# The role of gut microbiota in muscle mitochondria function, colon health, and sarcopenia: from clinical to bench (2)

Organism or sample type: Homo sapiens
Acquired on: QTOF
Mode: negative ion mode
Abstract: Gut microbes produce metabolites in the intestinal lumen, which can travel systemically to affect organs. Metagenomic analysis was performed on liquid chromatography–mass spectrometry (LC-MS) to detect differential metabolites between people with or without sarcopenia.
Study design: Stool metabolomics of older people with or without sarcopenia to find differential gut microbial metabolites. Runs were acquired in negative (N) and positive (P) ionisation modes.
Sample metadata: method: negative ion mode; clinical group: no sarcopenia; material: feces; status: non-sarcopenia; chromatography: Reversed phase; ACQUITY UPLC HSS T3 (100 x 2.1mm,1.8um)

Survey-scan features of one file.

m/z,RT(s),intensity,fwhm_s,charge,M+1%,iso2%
358.838,764,3.0e2,7,-,-,-
150.938,765,7.9e2,20,-,-,-
294.891,765,2.9e2,7,-,-,-
259.838,765,5.4e2,7,-,-,-
450.790,765,4.0e2,15,-,-,-
352.823,766,1.2e3,19,-,-,-
368.789,766,6.8e2,16,-,-,-
248.845,766,5.3e2,33,-,-,-
271.836,766,3.6e2,8,-,-,-
250.846,766,3.5e2,9,-,-,-
218.904,767,4.8e2,20,-,-,-
503.702,767,4.5e2,18,-,-,-
212.900,767,4.3e2,18,-,-,-
514.891,767,2.6e2,5,-,-,-
270.829,768,9.2e2,28,-,-,-
272.827,768,3.8e2,17,-,-,-
287.831,769,5.9e2,20,-,-,-
367.788,769,5.8e2,23,-,-,-
488.739,769,3.8e2,13,-,-,-
346.814,769,4.7e2,26,-,-,-
249.838,769,4.7e2,13,-,-,-
180.831,769,4.2e2,53,-,-,-
234.871,769,3.6e2,11,-,-,-
390.772,770,3.5e2,21,-,-,-
384.760,771,4.5e2,19,-,-,-
245.863,771,4.4e2,7,-,-,-
95.952,771,3.4e2,10,-,-,-
389.769,772,7.1e2,25,-,-,-
1036.990,772,3.2e2,3,-,-,-
383.755,772,2.7e2,4,-,-,-
245.843,773,3.9e2,19,-,-,-
345.810,773,3.1e2,6,-,-,-
183.877,774,4.3e2,46,-,-,-
198.808,774,3.3e2,17,-,-,-
329.841,776,6.4e2,29,-,-,-
157.863,776,3.4e2,3,-,-,-
113.989,776,3.2e2,9,-,-,-
271.835,776,2.6e2,4,-,-,-
245.866,776,5.5e2,5,-,-,-
196.925,777,3.3e2,3,-,-,-
405.828,778,3.5e2,20,-,-,-
1036.993,779,3.2e2,6,-,-,-
514.891,781,2.9e2,3,-,-,-
203.858,784,4.7e2,45,-,-,-
162.807,784,4.4e2,4,-,-,-
172.881,785,3.7e2,8,-,-,-
247.866,785,3.4e2,4,-,-,-
181.937,786,3.7e2,17,-,-,-
223.822,786,3.6e2,30,-,-,-
226.824,786,4.3e2,9,-,-,-
238.888,787,3.9e2,12,-,-,-
113.989,788,3.1e2,6,-,-,-
168.913,788,3.1e2,12,-,-,-
232.974,788,2.4e2,5,-,-,-
305.797,789,5.0e2,26,-,-,-
257.819,789,3.6e2,40,-,-,-
1036.991,790,2.9e2,4,-,-,-
198.808,791,3.1e2,2,-,-,-
247.866,792,2.9e2,5,-,-,-
363.941,792,2.7e2,6,-,-,-
226.824,793,2.8e2,4,-,-,-
185.875,794,4.5e2,31,-,-,-
157.863,796,4.0e2,46,-,-,-
393.893,796,3.6e2,15,-,-,-
326.753,796,2.8e2,6,-,-,-
119.947,796,3.2e2,8,-,-,-
181.937,797,3.2e2,5,-,-,-
955.968,797,3.0e2,15,-,-,-
139.873,798,2.8e2,4,-,-,-
514.892,800,2.8e2,4,-,-,-
172.881,801,3.1e2,8,-,-,-
87.926,801,4.2e2,15,-,-,-
255.821,804,4.3e2,40,-,-,-
247.867,805,3.0e2,8,-,-,-
275.823,805,3.3e2,3,-,-,-
168.913,806,3.6e2,5,-,-,-
1036.992,806,3.3e2,7,-,-,-
159.860,806,2.8e2,8,-,-,-
206.861,806,2.7e2,6,-,-,-
514.892,808,2.9e2,5,-,-,-
217.861,809,3.3e2,5,-,-,-
59.015,809,2.9e2,3,-,-,-
143.071,810,3.3e2,7,-,-,-
194.956,810,2.8e2,4,-,-,-
150.938,811,3.3e2,11,-,-,-
197.765,813,4.0e2,3,-,-,-
227.930,813,3.6e2,23,-,-,-
270.828,814,2.9e2,4,-,-,-
203.858,814,3.1e2,4,-,-,-
168.913,814,2.9e2,4,-,-,-
195.904,815,3.8e2,5,-,-,-
139.873,815,3.0e2,8,-,-,-
267.937,817,4.2e2,32,-,-,-
160.811,817,4.9e2,3,-,-,-
146.939,817,4.3e2,37,-,-,-
192.933,817,2.8e2,6,-,-,-
204.864,819,3.4e2,4,-,-,-
305.797,819,2.6e2,6,-,-,-
186.883,820,4.5e2,33,-,-,-
149.917,820,3.2e2,3,-,-,-
257.819,821,4.1e2,10,-,-,-
246.870,823,2.7e2,6,-,-,-
292.897,823,2.6e2,4,-,-,-
203.858,824,3.2e2,11,-,-,-
192.933,825,3.7e2,4,-,-,-
217.861,825,3.1e2,14,-,-,-
393.893,827,4.0e2,23,-,-,-
181.937,827,3.2e2,3,-,-,-
143.991,831,3.2e2,4,-,-,-
221.824,834,5.6e2,5,-,-,-
194.956,835,3.0e2,22,-,-,-
